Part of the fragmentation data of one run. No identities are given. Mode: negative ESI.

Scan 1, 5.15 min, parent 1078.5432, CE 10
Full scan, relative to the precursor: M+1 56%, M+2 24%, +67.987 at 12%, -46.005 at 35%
strong (>30%): 1030.558 1031.543 1033.542 1078.544
medium (5-30%): 307.889 775.002 863.263 874.882 1032.520 1032.544 1034.550 1036.538

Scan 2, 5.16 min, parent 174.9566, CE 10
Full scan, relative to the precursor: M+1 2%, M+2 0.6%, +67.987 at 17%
strong (>30%): 86.975 102.035 102.971 117.984 127.968 135.901 137.952 139.034 154.160 158.178
medium (5-30%): 110.003 134.998 141.822

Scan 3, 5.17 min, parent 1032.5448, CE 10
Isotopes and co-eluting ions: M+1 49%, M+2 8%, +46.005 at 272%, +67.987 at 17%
strong (>30%): 771.609 1032.559
medium (5-30%): 636.374 830.323 878.605

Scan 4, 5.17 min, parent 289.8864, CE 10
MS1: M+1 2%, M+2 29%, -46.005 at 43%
strong (>30%): 147.949 201.889 226.874 228.888 247.895

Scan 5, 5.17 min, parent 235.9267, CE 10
strong (>30%): 131.894 145.932 167.915

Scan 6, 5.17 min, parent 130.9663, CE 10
strong (>30%): 114.485

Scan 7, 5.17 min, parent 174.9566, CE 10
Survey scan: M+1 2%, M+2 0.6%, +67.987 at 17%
strong (>30%): 130.966
medium (5-30%): 86.977

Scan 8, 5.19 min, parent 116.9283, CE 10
strong (>30%): 99.927 116.928

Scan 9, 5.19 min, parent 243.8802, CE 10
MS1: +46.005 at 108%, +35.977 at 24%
strong (>30%): 86.975 117.932 208.857

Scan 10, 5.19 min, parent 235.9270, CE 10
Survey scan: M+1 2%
strong (>30%): 101.942 103.942 155.949

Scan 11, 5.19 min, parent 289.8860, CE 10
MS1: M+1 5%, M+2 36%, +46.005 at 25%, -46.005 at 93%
strong (>30%): 118.902 199.939 228.889 229.877
medium (5-30%): 155.949 171.900 225.870

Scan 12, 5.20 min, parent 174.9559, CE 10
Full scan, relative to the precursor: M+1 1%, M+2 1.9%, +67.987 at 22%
strong (>30%): 130.966 174.957
medium (5-30%): 146.958

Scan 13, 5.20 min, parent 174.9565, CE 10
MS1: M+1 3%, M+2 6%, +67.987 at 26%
strong (>30%): 67.983 106.029 130.971 131.099 132.846 158.162 164.068
medium (5-30%): 53.058 93.915 102.972 105.075 137.905 169.202

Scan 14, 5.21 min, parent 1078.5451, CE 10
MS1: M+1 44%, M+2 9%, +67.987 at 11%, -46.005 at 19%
strong (>30%): 653.626 1018.205 1032.538 1033.524 1033.554 1078.552
medium (5-30%): 176.871 450.168 486.829 496.120 496.369 498.434 576.400 594.742 646.576 788.250 788.674 814.695 836.544 838.012 940.997 985.461 1032.602 1034.545 1034.560 1034.583

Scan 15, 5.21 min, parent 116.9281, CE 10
strong (>30%): 100.925

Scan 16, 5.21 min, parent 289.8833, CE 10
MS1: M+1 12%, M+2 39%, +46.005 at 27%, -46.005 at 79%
strong (>30%): 209.876 227.853 245.856 267.105

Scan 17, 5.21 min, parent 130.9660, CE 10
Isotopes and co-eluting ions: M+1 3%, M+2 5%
strong (>30%): 77.661

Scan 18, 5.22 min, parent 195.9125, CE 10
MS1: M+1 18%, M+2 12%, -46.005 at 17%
strong (>30%): 162.887 176.976

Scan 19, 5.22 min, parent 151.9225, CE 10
strong (>30%): 71.231

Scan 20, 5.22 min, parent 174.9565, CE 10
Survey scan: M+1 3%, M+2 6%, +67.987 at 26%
strong (>30%): 86.975 106.962 134.957

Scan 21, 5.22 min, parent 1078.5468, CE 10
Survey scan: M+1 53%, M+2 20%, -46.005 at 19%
strong (>30%): 194.880 292.242 530.838 593.403 674.633 704.011 773.623 794.949 1078.548
medium (5-30%): 140.876 178.791 204.152 223.139 247.913 260.113 284.225 356.885 366.785 442.260 489.013 502.525 523.560 629.659 753.843 811.111 819.560 848.456 852.747 860.864 888.642 984.163 1032.514 1032.614 1033.524 1033.542 1033.565

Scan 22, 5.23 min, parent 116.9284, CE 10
strong (>30%): 99.927 110.600 116.927
medium (5-30%): 100.781

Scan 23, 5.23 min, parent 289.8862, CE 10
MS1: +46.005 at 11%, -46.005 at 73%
strong (>30%): 225.866 243.878
medium (5-30%): 76.971 105.962 208.866

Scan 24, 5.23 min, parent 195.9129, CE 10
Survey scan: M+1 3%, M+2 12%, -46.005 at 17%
strong (>30%): 130.086

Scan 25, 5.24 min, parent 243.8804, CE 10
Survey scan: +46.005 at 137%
strong (>30%): 114.937 158.883 207.877

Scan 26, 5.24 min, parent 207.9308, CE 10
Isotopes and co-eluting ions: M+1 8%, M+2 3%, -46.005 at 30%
strong (>30%): 101.941 162.956
medium (5-30%): 119.923 145.929 162.952 179.020

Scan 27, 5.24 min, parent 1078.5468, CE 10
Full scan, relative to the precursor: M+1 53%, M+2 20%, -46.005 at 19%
strong (>30%): 1032.525 1032.556 1033.544
medium (5-30%): 144.040 808.891 871.491 903.637 918.487 986.504 1015.012 1033.521 1033.570 1034.545 1048.975 1060.089 1078.556

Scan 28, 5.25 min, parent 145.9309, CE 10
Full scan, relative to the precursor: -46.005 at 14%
strong (>30%): 55.597 58.412 60.112 65.405 71.848 72.648 75.660 79.645 80.264 80.805 85.435 97.265 119.263 129.588 130.296 132.440 134.842
medium (5-30%): 114.044 120.839

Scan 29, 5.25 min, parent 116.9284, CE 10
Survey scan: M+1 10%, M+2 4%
strong (>30%): 116.930
medium (5-30%): 50.824 93.367 99.924

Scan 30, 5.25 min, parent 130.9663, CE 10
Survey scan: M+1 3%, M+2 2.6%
strong (>30%): 71.299

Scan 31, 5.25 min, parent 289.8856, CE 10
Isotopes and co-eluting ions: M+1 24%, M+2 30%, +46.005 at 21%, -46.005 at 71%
strong (>30%): 51.557 227.885 228.005 275.792

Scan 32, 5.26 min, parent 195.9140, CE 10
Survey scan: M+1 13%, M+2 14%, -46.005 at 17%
strong (>30%): 110.909 125.938 178.870 179.871

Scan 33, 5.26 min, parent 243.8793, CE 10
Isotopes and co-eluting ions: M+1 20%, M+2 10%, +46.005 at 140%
strong (>30%): 123.941 156.886 174.954 195.991 209.866 229.961

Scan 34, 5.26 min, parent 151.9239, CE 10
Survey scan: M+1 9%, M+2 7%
strong (>30%): 131.897

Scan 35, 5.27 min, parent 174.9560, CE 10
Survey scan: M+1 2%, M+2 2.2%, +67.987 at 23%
strong (>30%): 56.964 57.987 130.969 171.831 174.957
medium (5-30%): 77.051 102.973 113.922

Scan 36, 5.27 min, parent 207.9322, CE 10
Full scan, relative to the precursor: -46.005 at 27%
strong (>30%): 122.084

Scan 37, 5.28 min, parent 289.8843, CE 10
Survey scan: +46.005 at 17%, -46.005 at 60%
strong (>30%): 89.025 146.940 181.886 226.884
medium (5-30%): 209.874 243.863

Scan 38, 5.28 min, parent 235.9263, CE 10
strong (>30%): 57.952 145.932 167.033 192.849
medium (5-30%): 131.895

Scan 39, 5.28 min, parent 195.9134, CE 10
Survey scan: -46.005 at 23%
strong (>30%): 131.893 151.897 181.003

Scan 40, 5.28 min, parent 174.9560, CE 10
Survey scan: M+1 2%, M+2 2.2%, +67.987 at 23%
strong (>30%): 86.975 116.929 130.966

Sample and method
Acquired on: Waters SYNAPT G2-S
